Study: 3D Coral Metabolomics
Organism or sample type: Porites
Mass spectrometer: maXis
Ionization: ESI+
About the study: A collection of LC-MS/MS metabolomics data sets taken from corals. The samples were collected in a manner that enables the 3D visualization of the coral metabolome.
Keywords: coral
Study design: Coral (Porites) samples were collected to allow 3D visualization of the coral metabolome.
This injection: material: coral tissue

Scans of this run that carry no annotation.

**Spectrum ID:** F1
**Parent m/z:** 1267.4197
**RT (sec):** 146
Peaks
85.029 = 7%
98.120 = 6%
145.047 = 8%
163.057 = 18%
164.062 = 10%
289.092 = 7%
295.097 = 12%
325.112 = 100%
326.117 = 22%
457.157 = 14%
487.166 = 59%
487.227 = 7%
488.163 = 22%
649.216 = 27%
650.221 = 10%
812.279 = 7%
1103.205 = 7%
1203.942 = 6%

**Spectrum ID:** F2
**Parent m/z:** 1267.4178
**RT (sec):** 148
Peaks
127.036 = 4%
145.049 = 15%
163.059 = 14%
295.100 = 10%
325.112 = 100%
325.164 = 5%
326.115 = 15%
327.115 = 4%
457.152 = 5%
487.165 = 54%
488.171 = 12%
489.168 = 5%
619.201 = 8%
649.216 = 14%
649.770 = 4%
650.209 = 13%
811.272 = 10%
973.314 = 4%

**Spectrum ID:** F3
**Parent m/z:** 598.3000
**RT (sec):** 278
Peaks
84.077 = 11%
86.099 = 10%
97.058 = 10%
103.050 = 10%
120.080 = 75%
127.043 = 13%
130.067 = 14%
132.079 = 16%
139.039 = 11%
159.090 = 100%
187.083 = 12%
207.993 = 10%
267.146 = 15%
283.154 = 10%
287.137 = 20%
295.144 = 25%
299.871 = 10%
304.162 = 16%

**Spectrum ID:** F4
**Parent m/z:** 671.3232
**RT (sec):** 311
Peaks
104.102 = 11%
152.117 = 12%
229.204 = 12%
297.185 = 12%
322.032 = 13%
329.167 = 18%
332.225 = 12%
337.099 = 12%
338.099 = 12%
349.160 = 12%
367.111 = 13%
419.475 = 12%
507.053 = 15%
509.274 = 18%
551.197 = 13%
554.295 = 12%
669.304 = 22%
671.324 = 100%

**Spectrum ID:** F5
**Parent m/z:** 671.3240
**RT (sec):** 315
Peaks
116.074 = 16%
203.142 = 12%
225.141 = 15%
233.194 = 11%
235.198 = 12%
239.092 = 11%
250.129 = 15%
260.165 = 12%
282.131 = 13%
305.147 = 12%
329.062 = 12%
330.784 = 15%
421.137 = 12%
424.436 = 13%
436.275 = 13%
541.084 = 13%
666.009 = 12%
671.325 = 100%

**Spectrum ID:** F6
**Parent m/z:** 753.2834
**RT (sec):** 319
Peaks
98.984 = 10%
246.061 = 9%
274.105 = 8%
294.058 = 9%
311.069 = 9%
339.060 = 9%
364.719 = 9%
455.102 = 11%
456.186 = 10%
459.246 = 15%
459.287 = 8%
552.430 = 11%
565.277 = 9%
684.444 = 10%
695.323 = 100%
695.444 = 9%
696.331 = 42%
710.260 = 9%

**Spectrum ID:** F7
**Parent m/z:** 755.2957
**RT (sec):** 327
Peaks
118.088 = 6%
180.864 = 6%
293.050 = 8%
321.050 = 17%
339.063 = 6%
349.748 = 6%
363.051 = 10%
391.201 = 7%
391.241 = 8%
455.107 = 8%
695.324 = 15%
696.323 = 11%
697.338 = 100%
697.418 = 10%
697.436 = 12%
698.339 = 24%
699.343 = 9%
713.295 = 13%

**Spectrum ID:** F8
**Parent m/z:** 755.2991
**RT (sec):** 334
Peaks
133.978 = 13%
171.939 = 13%
270.197 = 12%
291.039 = 15%
297.045 = 11%
321.061 = 15%
343.950 = 11%
382.726 = 15%
396.142 = 11%
455.092 = 11%
466.923 = 11%
473.255 = 14%
488.863 = 12%
532.339 = 12%
697.344 = 100%
698.340 = 26%
700.263 = 18%
718.299 = 13%

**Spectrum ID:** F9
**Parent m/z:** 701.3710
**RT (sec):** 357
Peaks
97.064 = 9%
104.106 = 10%
109.027 = 11%
125.095 = 10%
149.100 = 9%
182.121 = 8%
194.080 = 9%
264.140 = 10%
315.912 = 11%
348.221 = 9%
349.198 = 10%
352.083 = 9%
355.259 = 13%
391.188 = 9%
539.388 = 9%
573.268 = 9%
623.331 = 14%
701.369 = 100%

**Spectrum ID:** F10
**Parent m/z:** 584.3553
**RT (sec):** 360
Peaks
86.092 = 3%
121.101 = 3%
141.013 = 2%
273.132 = 3%
367.193 = 13%
371.194 = 2%
385.215 = 3%
385.271 = 4%
425.264 = 8%
426.267 = 3%
467.248 = 4%
481.253 = 7%
482.251 = 3%
523.623 = 3%
525.281 = 100%
526.285 = 34%
527.289 = 7%
584.358 = 4%

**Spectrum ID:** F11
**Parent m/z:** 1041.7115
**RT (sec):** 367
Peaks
167.140 = 4%
173.129 = 4%
231.164 = 4%
261.221 = 5%
279.975 = 4%
353.264 = 14%
429.023 = 4%
480.346 = 13%
492.924 = 4%
495.350 = 3%
562.374 = 100%
562.474 = 3%
563.377 = 42%
564.375 = 16%
583.472 = 5%
584.353 = 5%
934.397 = 4%
1041.711 = 12%

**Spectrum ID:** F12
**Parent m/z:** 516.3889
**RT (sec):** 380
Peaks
81.066 = 12%
104.105 = 72%
132.099 = 17%
176.993 = 14%
178.112 = 24%
184.077 = 12%
211.075 = 12%
236.149 = 12%
263.240 = 18%
335.665 = 16%
433.297 = 26%
435.235 = 13%
453.228 = 13%
454.284 = 21%
455.289 = 18%
459.249 = 37%
460.265 = 21%
516.388 = 100%

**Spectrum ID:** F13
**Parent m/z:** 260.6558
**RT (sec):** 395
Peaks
81.069 = 17%
91.062 = 14%
104.105 = 100%
121.101 = 19%
124.998 = 22%
129.063 = 14%
131.083 = 28%
136.930 = 45%
143.081 = 14%
148.091 = 14%
154.935 = 14%
159.065 = 25%
162.949 = 14%
184.072 = 30%
198.970 = 17%
208.974 = 14%
216.977 = 24%
258.040 = 14%

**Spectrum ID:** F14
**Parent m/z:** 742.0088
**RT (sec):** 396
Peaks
104.105 = 33%
325.222 = 8%
387.207 = 8%
390.150 = 8%
391.168 = 8%
393.262 = 8%
393.325 = 8%
420.782 = 7%
434.292 = 8%
445.261 = 10%
488.133 = 9%
499.445 = 8%
502.315 = 14%
504.341 = 100%
505.345 = 17%
505.401 = 8%
630.228 = 7%
725.069 = 8%

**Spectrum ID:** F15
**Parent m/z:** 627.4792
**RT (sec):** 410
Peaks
82.943 = 13%
123.848 = 10%
130.107 = 10%
133.089 = 11%
142.096 = 9%
145.033 = 10%
149.131 = 10%
159.072 = 10%
167.076 = 10%
200.969 = 9%
211.057 = 10%
240.065 = 11%
271.145 = 9%
325.236 = 100%
326.241 = 20%
445.214 = 10%
449.967 = 9%
530.350 = 15%

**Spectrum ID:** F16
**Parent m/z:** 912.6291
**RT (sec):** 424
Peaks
104.104 = 20%
267.144 = 7%
321.208 = 6%
375.242 = 8%
443.333 = 7%
486.584 = 6%
487.278 = 21%
487.350 = 9%
489.289 = 7%
504.260 = 6%
504.331 = 7%
525.381 = 10%
546.353 = 100%
547.353 = 34%
564.267 = 7%
589.740 = 8%
666.421 = 7%
774.162 = 7%

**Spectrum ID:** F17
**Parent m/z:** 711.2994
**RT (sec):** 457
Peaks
80.942 = 17%
99.052 = 18%
157.095 = 18%
203.136 = 18%
323.182 = 17%
347.988 = 22%
350.922 = 22%
360.824 = 17%
387.287 = 36%
395.270 = 17%
532.320 = 20%
532.380 = 26%
575.308 = 24%
636.334 = 23%
653.343 = 100%
653.490 = 17%
654.343 = 50%
655.345 = 20%

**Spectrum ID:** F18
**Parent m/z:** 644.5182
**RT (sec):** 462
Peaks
82.069 = 15%
97.100 = 16%
133.102 = 15%
150.101 = 16%
208.090 = 16%
233.139 = 16%
245.228 = 24%
262.253 = 100%
262.289 = 17%
280.260 = 37%
282.322 = 16%
433.461 = 15%
500.481 = 100%
501.486 = 44%
502.480 = 25%
518.491 = 91%
519.496 = 57%
520.503 = 24%

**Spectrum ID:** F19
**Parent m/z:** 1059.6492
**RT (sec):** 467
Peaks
317.192 = 2%
429.296 = 17%
430.298 = 7%
576.313 = 2%
635.323 = 3%
653.074 = 3%
653.344 = 100%
654.347 = 43%
654.427 = 4%
655.345 = 12%
656.355 = 4%
670.424 = 2%

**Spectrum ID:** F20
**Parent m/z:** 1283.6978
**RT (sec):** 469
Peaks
122.107 = 12%
241.203 = 10%
290.216 = 11%
352.292 = 10%
385.262 = 10%
429.292 = 33%
430.295 = 9%
504.345 = 10%
555.321 = 10%
595.348 = 10%
604.355 = 9%
651.637 = 10%
653.344 = 100%
654.351 = 29%
655.341 = 14%
655.381 = 9%
746.373 = 9%
856.932 = 10%

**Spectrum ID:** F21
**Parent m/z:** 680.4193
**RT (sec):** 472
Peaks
91.055 = 17%
212.150 = 27%
214.071 = 19%
238.134 = 18%
323.224 = 19%
349.212 = 25%
363.213 = 18%
365.140 = 20%
366.193 = 17%
376.223 = 20%
378.197 = 20%
385.272 = 20%
451.169 = 17%
506.757 = 26%
509.302 = 18%
538.630 = 20%
654.175 = 20%
680.415 = 100%

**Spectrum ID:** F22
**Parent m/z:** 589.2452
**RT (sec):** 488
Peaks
104.105 = 60%
184.068 = 29%
196.861 = 30%
211.040 = 30%
214.212 = 28%
256.816 = 31%
281.155 = 29%
352.878 = 28%
429.370 = 32%
461.240 = 28%
473.292 = 39%
474.302 = 30%
491.254 = 50%
529.228 = 40%
533.254 = 52%
564.229 = 28%
587.232 = 38%
589.251 = 100%

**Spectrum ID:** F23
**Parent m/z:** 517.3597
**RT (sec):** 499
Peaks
95.082 = 8%
99.076 = 9%
99.111 = 8%
100.935 = 7%
102.062 = 7%
102.951 = 8%
104.965 = 7%
118.919 = 7%
123.122 = 8%
136.996 = 7%
148.116 = 7%
311.147 = 8%
331.154 = 7%
335.254 = 16%
485.336 = 14%
486.337 = 7%
499.354 = 8%
517.360 = 100%

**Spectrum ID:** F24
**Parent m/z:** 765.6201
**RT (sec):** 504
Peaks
224.882 = 17%
250.176 = 12%
256.816 = 18%
283.091 = 13%
296.251 = 12%
339.284 = 12%
362.830 = 14%
374.735 = 16%
381.296 = 99%
382.301 = 46%
407.313 = 100%
408.317 = 40%
432.695 = 24%
501.333 = 13%
548.622 = 16%
560.399 = 12%
561.409 = 23%
604.575 = 16%

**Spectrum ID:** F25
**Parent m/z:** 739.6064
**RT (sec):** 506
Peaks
87.100 = 11%
104.104 = 14%
256.825 = 19%
312.783 = 12%
360.827 = 11%
361.865 = 16%
362.833 = 25%
364.827 = 13%
365.779 = 15%
366.825 = 17%
367.782 = 18%
372.733 = 13%
381.298 = 100%
382.302 = 55%
501.328 = 13%
502.338 = 15%
560.401 = 40%
561.413 = 21%

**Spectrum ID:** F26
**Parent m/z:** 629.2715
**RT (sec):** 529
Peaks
96.925 = 17%
99.111 = 15%
139.114 = 16%
223.063 = 21%
249.137 = 14%
285.008 = 14%
299.059 = 22%
301.066 = 15%
323.154 = 15%
344.987 = 14%
355.074 = 14%
356.072 = 25%
357.076 = 21%
371.101 = 23%
371.165 = 19%
395.157 = 14%
626.534 = 26%
629.273 = 100%

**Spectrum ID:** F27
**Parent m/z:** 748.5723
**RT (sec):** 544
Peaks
85.027 = 8%
104.105 = 22%
132.101 = 8%
253.982 = 9%
254.817 = 12%
367.782 = 11%
369.777 = 10%
370.747 = 12%
371.776 = 8%
372.740 = 19%
374.734 = 17%
376.731 = 9%
427.725 = 12%
428.701 = 10%
430.696 = 14%
432.692 = 12%
447.714 = 8%
748.572 = 100%

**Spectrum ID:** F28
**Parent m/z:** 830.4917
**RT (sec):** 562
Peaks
180.064 = 10%
238.852 = 9%
256.822 = 10%
336.975 = 10%
348.935 = 9%
356.758 = 10%
393.863 = 9%
401.872 = 9%
452.840 = 9%
454.857 = 9%
459.680 = 9%
459.806 = 11%
460.755 = 11%
652.521 = 10%
657.322 = 9%
772.535 = 100%
773.537 = 33%
774.538 = 20%

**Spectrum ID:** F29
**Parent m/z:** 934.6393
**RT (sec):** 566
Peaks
259.173 = 23%
415.172 = 65%
471.237 = 40%
472.240 = 32%
527.297 = 100%
528.307 = 36%
581.235 = 46%
583.363 = 44%
619.286 = 22%
637.297 = 74%
638.308 = 54%
639.422 = 28%
675.360 = 46%
693.359 = 87%
694.366 = 34%
731.417 = 25%
749.431 = 34%
750.427 = 50%

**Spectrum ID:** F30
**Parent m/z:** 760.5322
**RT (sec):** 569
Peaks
117.090 = 4%
192.085 = 4%
339.174 = 5%
346.262 = 6%
372.738 = 4%
383.933 = 5%
428.695 = 4%
432.685 = 4%
434.686 = 11%
436.680 = 8%
449.764 = 4%
490.655 = 9%
492.654 = 6%
546.626 = 4%
548.605 = 13%
598.484 = 4%
719.978 = 5%
760.531 = 100%

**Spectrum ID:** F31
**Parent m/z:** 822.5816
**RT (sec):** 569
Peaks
101.020 = 13%
140.902 = 13%
187.904 = 17%
328.770 = 13%
382.353 = 14%
504.889 = 15%
521.334 = 14%
603.574 = 13%
676.501 = 16%
718.107 = 12%
760.534 = 24%
762.542 = 13%
762.628 = 13%
763.512 = 100%
764.520 = 50%
765.518 = 22%
766.538 = 17%
822.585 = 19%

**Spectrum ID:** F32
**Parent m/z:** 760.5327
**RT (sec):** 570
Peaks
104.104 = 7%
125.088 = 6%
256.824 = 9%
314.779 = 8%
328.212 = 6%
370.735 = 8%
372.736 = 7%
374.740 = 10%
388.708 = 10%
428.688 = 9%
430.698 = 10%
432.689 = 9%
434.699 = 7%
438.683 = 7%
492.656 = 11%
494.709 = 8%
546.611 = 9%
760.533 = 100%

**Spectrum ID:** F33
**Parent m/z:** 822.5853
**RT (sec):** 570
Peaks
188.947 = 14%
257.039 = 14%
474.653 = 14%
507.268 = 15%
508.277 = 16%
534.612 = 14%
604.772 = 14%
624.509 = 17%
631.568 = 15%
663.496 = 15%
676.495 = 15%
750.769 = 14%
760.530 = 34%
761.529 = 28%
763.514 = 100%
764.516 = 52%
765.508 = 25%
822.578 = 41%

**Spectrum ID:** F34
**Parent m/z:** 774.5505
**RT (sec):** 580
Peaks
177.110 = 13%
196.080 = 12%
254.820 = 20%
256.821 = 31%
260.813 = 12%
314.844 = 12%
316.775 = 19%
340.767 = 12%
372.737 = 23%
374.728 = 13%
396.860 = 13%
411.087 = 12%
427.741 = 11%
450.663 = 15%
544.636 = 15%
548.600 = 12%
664.546 = 13%
774.548 = 100%

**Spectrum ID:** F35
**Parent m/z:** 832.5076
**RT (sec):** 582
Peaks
151.114 = 7%
177.118 = 7%
184.090 = 7%
191.008 = 7%
211.047 = 6%
254.815 = 7%
256.825 = 7%
304.854 = 6%
360.835 = 8%
418.781 = 6%
457.792 = 8%
460.833 = 6%
460.969 = 6%
616.938 = 7%
774.551 = 100%
774.638 = 8%
775.552 = 34%
776.550 = 12%

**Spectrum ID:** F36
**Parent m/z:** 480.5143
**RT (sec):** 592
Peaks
88.069 = 7%
102.090 = 10%
104.110 = 6%
116.109 = 8%
150.097 = 7%
184.886 = 7%
198.195 = 7%
228.230 = 15%
229.270 = 7%
256.263 = 16%
256.294 = 7%
284.286 = 7%
285.298 = 7%
337.097 = 7%
340.355 = 7%
394.707 = 7%
466.966 = 7%
480.516 = 100%

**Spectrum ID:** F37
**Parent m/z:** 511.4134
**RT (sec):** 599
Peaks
95.090 = 11%
104.997 = 9%
125.091 = 7%
134.094 = 10%
161.062 = 8%
196.861 = 10%
199.089 = 12%
242.847 = 13%
251.092 = 9%
254.248 = 8%
268.273 = 8%
284.317 = 9%
365.131 = 9%
416.099 = 8%
421.188 = 7%
509.549 = 9%
509.578 = 8%
511.412 = 100%

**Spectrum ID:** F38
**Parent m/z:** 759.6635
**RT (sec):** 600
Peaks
195.101 = 22%
198.863 = 27%
254.827 = 22%
256.822 = 47%
370.732 = 28%
374.743 = 27%
378.728 = 22%
383.756 = 32%
430.696 = 37%
434.689 = 59%
436.687 = 28%
490.660 = 100%
494.651 = 28%
544.610 = 39%
546.607 = 49%
548.612 = 76%
548.661 = 23%
550.604 = 44%

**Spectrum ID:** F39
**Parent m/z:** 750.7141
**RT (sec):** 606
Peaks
256.824 = 15%
370.745 = 19%
372.734 = 14%
374.736 = 66%
376.733 = 23%
424.779 = 15%
425.742 = 22%
427.746 = 21%
428.700 = 29%
429.729 = 31%
430.695 = 42%
431.737 = 13%
432.692 = 100%
434.693 = 14%
482.736 = 15%
485.699 = 18%
486.658 = 14%
488.653 = 21%

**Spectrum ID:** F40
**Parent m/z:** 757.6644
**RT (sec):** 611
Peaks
249.142 = 23%
256.820 = 24%
266.861 = 19%
343.928 = 22%
350.931 = 22%
372.744 = 21%
374.728 = 35%
428.696 = 24%
430.695 = 38%
432.692 = 67%
434.688 = 55%
436.692 = 29%
438.695 = 24%
486.663 = 33%
488.655 = 100%
546.613 = 56%
548.606 = 24%
577.484 = 36%

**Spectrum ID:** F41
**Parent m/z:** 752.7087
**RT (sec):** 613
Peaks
82.947 = 19%
254.823 = 22%
256.819 = 40%
370.736 = 23%
372.735 = 33%
374.733 = 25%
376.732 = 36%
378.733 = 21%
428.701 = 29%
430.695 = 100%
432.695 = 72%
434.691 = 61%
483.700 = 26%
485.696 = 49%
486.661 = 39%
487.685 = 26%
488.654 = 43%
490.658 = 32%

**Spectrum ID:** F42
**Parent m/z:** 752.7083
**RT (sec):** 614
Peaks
256.820 = 34%
365.219 = 19%
370.740 = 25%
372.735 = 42%
374.736 = 55%
376.735 = 33%
427.743 = 18%
428.694 = 44%
429.734 = 23%
430.695 = 60%
432.692 = 75%
434.686 = 59%
483.703 = 29%
484.733 = 25%
485.691 = 17%
486.657 = 100%
488.655 = 66%
490.653 = 17%

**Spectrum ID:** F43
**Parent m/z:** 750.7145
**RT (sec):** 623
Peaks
256.820 = 20%
320.149 = 14%
369.779 = 17%
372.742 = 36%
374.733 = 37%
376.729 = 22%
378.725 = 13%
425.738 = 17%
427.737 = 46%
428.701 = 24%
429.729 = 19%
430.695 = 100%
432.695 = 45%
482.741 = 16%
483.699 = 24%
486.660 = 21%
487.688 = 17%
488.653 = 29%

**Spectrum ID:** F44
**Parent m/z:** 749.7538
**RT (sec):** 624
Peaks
254.822 = 44%
371.774 = 27%
372.740 = 83%
374.730 = 63%
376.733 = 36%
425.742 = 31%
427.737 = 46%
428.700 = 79%
429.734 = 46%
430.696 = 100%
432.693 = 74%
434.689 = 39%
480.740 = 56%
482.738 = 27%
483.695 = 30%
484.731 = 29%
485.693 = 41%
488.662 = 35%

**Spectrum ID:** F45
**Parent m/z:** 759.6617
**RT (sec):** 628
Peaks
254.827 = 28%
256.822 = 35%
372.738 = 28%
428.704 = 39%
430.697 = 71%
432.697 = 75%
434.685 = 40%
436.684 = 29%
486.652 = 34%
488.654 = 100%
489.689 = 29%
490.651 = 73%
544.619 = 30%
546.613 = 93%
548.615 = 66%
550.608 = 29%
602.582 = 23%
604.571 = 28%

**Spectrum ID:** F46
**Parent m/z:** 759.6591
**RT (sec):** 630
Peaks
198.864 = 28%
256.821 = 33%
312.779 = 31%
314.781 = 21%
372.740 = 41%
374.729 = 22%
388.707 = 20%
430.695 = 51%
432.694 = 39%
434.687 = 41%
436.682 = 31%
486.654 = 21%
488.657 = 41%
490.652 = 100%
544.613 = 45%
546.616 = 73%
548.609 = 47%
550.608 = 29%

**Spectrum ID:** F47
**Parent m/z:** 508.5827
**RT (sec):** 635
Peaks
87.973 = 15%
125.086 = 12%
191.024 = 13%
200.857 = 15%
217.084 = 15%
233.030 = 15%
242.288 = 10%
265.056 = 13%
269.864 = 11%
295.093 = 11%
301.178 = 15%
312.171 = 13%
339.245 = 11%
363.942 = 12%
408.462 = 11%
504.913 = 11%
506.441 = 12%
508.581 = 100%

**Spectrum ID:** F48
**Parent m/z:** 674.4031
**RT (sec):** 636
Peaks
109.106 = 6%
138.906 = 4%
146.059 = 5%
151.009 = 4%
166.127 = 5%
167.107 = 5%
182.059 = 4%
183.013 = 5%
198.853 = 4%
199.094 = 4%
225.118 = 4%
254.828 = 7%
285.316 = 5%
497.246 = 5%
558.487 = 100%
559.486 = 38%
560.488 = 13%
615.569 = 7%

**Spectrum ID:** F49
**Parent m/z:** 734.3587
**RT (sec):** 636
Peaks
166.096 = 12%
281.245 = 11%
302.875 = 11%
311.297 = 12%
312.778 = 16%
313.289 = 11%
355.880 = 13%
357.871 = 18%
360.830 = 35%
362.833 = 22%
365.777 = 23%
404.287 = 12%
413.838 = 12%
415.826 = 16%
473.809 = 11%
558.486 = 100%
559.485 = 39%
587.552 = 11%

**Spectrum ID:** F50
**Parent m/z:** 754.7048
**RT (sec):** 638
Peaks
254.817 = 20%
256.817 = 20%
314.774 = 19%
374.732 = 49%
376.727 = 34%
428.696 = 36%
429.736 = 27%
430.695 = 73%
432.692 = 100%
434.691 = 58%
436.689 = 34%
486.653 = 55%
487.686 = 33%
488.654 = 90%
490.654 = 39%
543.654 = 22%
544.615 = 28%
546.610 = 29%

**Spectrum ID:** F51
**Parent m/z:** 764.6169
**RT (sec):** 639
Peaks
254.821 = 49%
256.817 = 25%
318.784 = 23%
370.743 = 23%
372.737 = 42%
374.728 = 40%
430.693 = 32%
432.690 = 42%
434.692 = 34%
490.653 = 30%
492.650 = 32%
544.629 = 27%
546.614 = 47%
548.609 = 100%
550.606 = 49%
587.550 = 27%
604.575 = 35%
606.574 = 35%

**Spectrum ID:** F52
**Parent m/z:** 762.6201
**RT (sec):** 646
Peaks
254.820 = 85%
256.820 = 31%
258.810 = 22%
312.787 = 21%
370.741 = 19%
372.733 = 55%
428.699 = 42%
429.296 = 21%
430.694 = 41%
432.696 = 59%
434.690 = 20%
486.658 = 18%
488.654 = 44%
546.613 = 42%
548.608 = 100%
550.600 = 76%
552.609 = 26%
604.575 = 17%

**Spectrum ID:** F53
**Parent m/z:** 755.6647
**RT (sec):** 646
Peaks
256.819 = 21%
312.775 = 14%
316.776 = 15%
370.740 = 12%
372.732 = 32%
374.734 = 13%
430.695 = 48%
432.690 = 78%
434.687 = 35%
436.684 = 28%
485.694 = 16%
486.654 = 26%
487.683 = 23%
488.655 = 100%
489.692 = 14%
492.650 = 44%
544.611 = 17%
546.607 = 19%

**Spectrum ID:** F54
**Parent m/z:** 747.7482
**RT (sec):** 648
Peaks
254.823 = 31%
256.821 = 28%
316.771 = 27%
367.776 = 33%
369.779 = 40%
370.740 = 60%
372.736 = 61%
374.733 = 100%
422.784 = 29%
423.730 = 39%
425.737 = 72%
427.738 = 73%
428.696 = 89%
429.729 = 35%
430.696 = 80%
432.690 = 37%
478.742 = 31%
572.496 = 52%

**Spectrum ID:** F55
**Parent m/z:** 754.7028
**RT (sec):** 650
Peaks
254.823 = 20%
258.815 = 16%
314.776 = 16%
370.742 = 23%
372.736 = 46%
374.731 = 24%
428.691 = 18%
430.695 = 76%
432.694 = 100%
434.691 = 75%
436.685 = 19%
483.702 = 25%
485.697 = 28%
486.656 = 53%
488.655 = 80%
489.691 = 17%
490.654 = 60%
544.615 = 24%

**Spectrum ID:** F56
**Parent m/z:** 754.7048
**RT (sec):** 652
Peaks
254.824 = 22%
256.817 = 19%
370.746 = 14%
372.736 = 28%
376.731 = 22%
428.693 = 16%
430.696 = 100%
432.693 = 94%
434.694 = 20%
436.687 = 21%
483.700 = 18%
485.695 = 24%
486.659 = 27%
486.732 = 14%
487.697 = 16%
488.655 = 63%
490.655 = 38%
544.613 = 19%

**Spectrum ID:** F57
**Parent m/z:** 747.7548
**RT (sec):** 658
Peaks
254.825 = 16%
256.816 = 21%
316.782 = 18%
318.777 = 15%
367.783 = 18%
369.777 = 14%
370.741 = 43%
371.775 = 25%
372.734 = 100%
374.732 = 59%
376.732 = 27%
424.785 = 14%
425.741 = 46%
427.741 = 37%
428.701 = 46%
429.738 = 25%
430.697 = 70%
432.693 = 20%

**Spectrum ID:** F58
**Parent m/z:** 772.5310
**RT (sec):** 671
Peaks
254.822 = 34%
256.819 = 57%
314.778 = 30%
370.746 = 24%
372.739 = 53%
376.728 = 31%
430.692 = 100%
432.693 = 39%
434.697 = 42%
436.680 = 31%
455.716 = 25%
488.657 = 40%
546.616 = 44%
548.614 = 32%
550.605 = 38%
608.564 = 26%
610.559 = 43%
668.524 = 26%

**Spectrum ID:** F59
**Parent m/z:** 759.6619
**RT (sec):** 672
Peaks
254.822 = 28%
314.777 = 17%
370.739 = 23%
372.734 = 35%
374.733 = 16%
428.698 = 17%
430.702 = 32%
432.690 = 39%
434.686 = 36%
436.684 = 28%
486.657 = 42%
488.656 = 96%
490.651 = 100%
544.618 = 40%
546.611 = 52%
548.612 = 58%
550.609 = 51%
604.568 = 16%

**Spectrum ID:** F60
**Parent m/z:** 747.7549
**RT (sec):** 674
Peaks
254.825 = 33%
256.818 = 30%
369.776 = 54%
370.739 = 48%
371.778 = 54%
372.737 = 74%
374.734 = 74%
376.730 = 33%
425.740 = 71%
427.740 = 72%
428.702 = 87%
429.733 = 42%
430.700 = 100%
432.695 = 35%
478.738 = 35%
480.741 = 35%
481.697 = 31%
485.695 = 63%

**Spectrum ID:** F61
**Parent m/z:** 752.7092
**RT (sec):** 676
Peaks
196.861 = 16%
256.821 = 17%
374.732 = 42%
376.737 = 12%
428.703 = 28%
429.728 = 16%
429.778 = 15%
430.695 = 68%
431.728 = 23%
432.693 = 100%
434.691 = 43%
483.700 = 19%
485.698 = 26%
486.660 = 33%
487.689 = 26%
488.657 = 61%
490.654 = 38%
544.622 = 12%

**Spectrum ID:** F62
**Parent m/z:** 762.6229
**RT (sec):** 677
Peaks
254.823 = 44%
256.822 = 26%
314.780 = 24%
372.736 = 19%
374.735 = 21%
376.725 = 23%
430.697 = 26%
436.691 = 22%
486.656 = 47%
488.657 = 59%
490.654 = 33%
492.651 = 54%
544.619 = 29%
546.618 = 56%
548.613 = 100%
550.612 = 67%
552.599 = 19%
606.574 = 28%

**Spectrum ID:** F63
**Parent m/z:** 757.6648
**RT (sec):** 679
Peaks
254.821 = 22%
256.823 = 22%
258.816 = 16%
372.740 = 25%
374.737 = 39%
428.702 = 32%
430.696 = 29%
431.730 = 21%
432.695 = 29%
434.694 = 41%
486.656 = 34%
488.655 = 100%
490.653 = 98%
541.653 = 16%
544.617 = 25%
545.646 = 17%
546.614 = 29%
548.612 = 24%

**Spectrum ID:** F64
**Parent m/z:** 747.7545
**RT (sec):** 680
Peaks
367.791 = 22%
369.783 = 21%
370.743 = 46%
372.740 = 80%
374.735 = 100%
376.729 = 28%
423.741 = 24%
424.784 = 23%
425.741 = 47%
427.738 = 43%
428.697 = 55%
430.697 = 82%
432.692 = 56%
478.740 = 20%
480.739 = 21%
481.704 = 23%
485.691 = 25%
535.734 = 28%

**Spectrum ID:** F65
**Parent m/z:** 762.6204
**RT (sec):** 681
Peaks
196.866 = 24%
254.824 = 30%
256.821 = 44%
312.784 = 24%
314.777 = 21%
316.777 = 27%
374.734 = 21%
430.705 = 27%
432.694 = 70%
434.692 = 38%
488.655 = 43%
490.655 = 50%
544.616 = 27%
546.614 = 51%
548.610 = 100%
550.605 = 52%
587.542 = 23%
604.577 = 24%

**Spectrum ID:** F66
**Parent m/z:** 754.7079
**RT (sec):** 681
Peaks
196.865 = 18%
254.822 = 20%
256.818 = 24%
314.777 = 19%
370.743 = 29%
372.734 = 47%
374.741 = 39%
427.743 = 17%
428.701 = 51%
430.698 = 82%
431.741 = 17%
432.696 = 93%
434.691 = 45%
483.698 = 19%
486.662 = 87%
488.655 = 100%
490.653 = 82%
546.616 = 17%

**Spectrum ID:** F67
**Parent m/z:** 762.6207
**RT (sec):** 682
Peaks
82.943 = 31%
254.820 = 69%
256.820 = 46%
258.814 = 31%
316.779 = 28%
370.740 = 28%
430.695 = 54%
432.694 = 53%
434.686 = 67%
486.655 = 42%
488.653 = 45%
490.656 = 89%
492.655 = 52%
546.612 = 97%
548.608 = 100%
550.611 = 42%
552.611 = 48%
604.573 = 33%

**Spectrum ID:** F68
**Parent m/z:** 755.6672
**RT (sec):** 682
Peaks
200.857 = 20%
254.825 = 34%
256.821 = 30%
258.816 = 31%
374.734 = 52%
381.763 = 19%
428.706 = 21%
430.697 = 41%
432.693 = 48%
434.693 = 55%
436.688 = 19%
485.703 = 47%
486.656 = 51%
488.657 = 100%
490.652 = 82%
543.656 = 19%
544.611 = 25%
546.614 = 30%

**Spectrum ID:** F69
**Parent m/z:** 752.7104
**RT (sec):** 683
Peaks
254.824 = 29%
256.820 = 34%
258.826 = 22%
370.738 = 22%
372.744 = 21%
374.734 = 73%
376.733 = 34%
427.736 = 22%
428.699 = 32%
429.738 = 21%
430.696 = 86%
432.693 = 100%
434.694 = 35%
483.704 = 39%
485.695 = 48%
486.660 = 41%
488.657 = 74%
749.491 = 19%

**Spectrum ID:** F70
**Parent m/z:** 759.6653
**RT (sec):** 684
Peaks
256.820 = 32%
314.783 = 17%
314.831 = 15%
370.741 = 22%
372.738 = 35%
374.736 = 36%
428.698 = 23%
430.697 = 37%
432.695 = 60%
434.685 = 40%
486.655 = 25%
488.653 = 59%
490.651 = 100%
544.616 = 33%
546.608 = 76%
548.611 = 73%
550.607 = 19%
550.660 = 17%

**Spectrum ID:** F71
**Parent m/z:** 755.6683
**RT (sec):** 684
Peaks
256.820 = 29%
258.816 = 19%
316.770 = 16%
372.735 = 16%
374.732 = 19%
428.701 = 17%
430.693 = 40%
432.692 = 65%
434.683 = 55%
485.694 = 25%
486.658 = 52%
487.691 = 24%
488.658 = 100%
490.651 = 96%
492.655 = 33%
543.646 = 30%
544.611 = 40%
546.611 = 33%

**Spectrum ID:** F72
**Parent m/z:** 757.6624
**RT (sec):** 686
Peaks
254.825 = 17%
372.740 = 20%
378.732 = 12%
381.759 = 13%
428.701 = 20%
430.700 = 20%
432.694 = 21%
434.689 = 14%
436.702 = 11%
486.655 = 29%
488.657 = 66%
490.652 = 100%
492.650 = 25%
494.654 = 20%
541.659 = 11%
544.610 = 16%
546.614 = 50%
548.605 = 35%

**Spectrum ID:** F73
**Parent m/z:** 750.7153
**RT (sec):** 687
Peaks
254.825 = 16%
256.819 = 12%
313.266 = 13%
370.752 = 17%
372.738 = 33%
374.732 = 27%
376.734 = 18%
427.734 = 17%
428.701 = 23%
429.735 = 26%
430.697 = 100%
432.694 = 42%
434.691 = 19%
483.700 = 15%
485.695 = 24%
486.660 = 21%
487.693 = 15%
488.656 = 26%

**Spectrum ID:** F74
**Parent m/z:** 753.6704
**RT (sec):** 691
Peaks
254.823 = 23%
256.821 = 23%
258.818 = 24%
314.777 = 24%
370.743 = 21%
374.737 = 32%
376.729 = 34%
428.697 = 56%
430.695 = 87%
432.690 = 100%
434.689 = 73%
483.700 = 32%
485.695 = 35%
486.657 = 65%
487.698 = 22%
488.650 = 97%
490.651 = 67%
544.625 = 20%
